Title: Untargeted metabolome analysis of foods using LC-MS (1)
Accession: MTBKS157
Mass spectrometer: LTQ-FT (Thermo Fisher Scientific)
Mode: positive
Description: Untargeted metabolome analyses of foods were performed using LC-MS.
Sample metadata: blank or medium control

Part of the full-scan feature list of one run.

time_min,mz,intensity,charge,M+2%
98.52,445.120,3.4e4,1,18
98.52,480.157,1.9e4,1,23
98.52,463.131,1.7e4,1,20
98.55,644.395,8.3e3,-,-
99.74,706.173,1.0e4,1,29
99.77,613.777,6.2e3,-,-
99.77,690.497,6.2e3,-,-
100.03,653.572,6.7e3,-,-
100.16,426.288,2.3e4,1,-
100.19,690.519,1.1e4,-,-
100.19,613.795,1.1e4,-,-
100.19,789.161,8.3e3,-,-
100.19,552.417,8.0e3,-,-
100.19,424.938,6.8e3,-,-
100.21,628.500,7.1e3,-,-
100.21,391.284,7.1e3,-,-
100.24,614.484,1.2e4,1,-
100.24,472.258,8.8e3,1,-
100.24,454.283,7.6e3,-,-
100.24,732.447,6.7e3,1,-
100.27,458.278,1.4e4,-,-
100.30,690.507,9.9e3,-,-
100.33,440.268,1.9e4,-,-
100.36,680.481,1.8e4,1,14
100.36,820.501,1.0e4,-,-
100.36,664.458,1.0e4,1,-
100.36,613.804,6.5e3,-,-
100.38,454.247,6.4e3,-,-
100.38,865.530,6.2e3,1,-
100.41,570.458,1.6e4,1,-
100.44,694.497,2.2e4,1,-
100.44,408.278,1.2e4,-,-
100.44,283.263,8.4e3,1,-
100.44,297.242,7.6e3,-,-
100.47,613.783,1.1e4,-,-
100.47,584.474,8.3e3,-,-
100.47,424.926,6.9e3,-,-
100.49,526.432,1.9e4,1,-
100.49,789.127,9.1e3,-,-
100.49,734.511,6.3e3,-,-
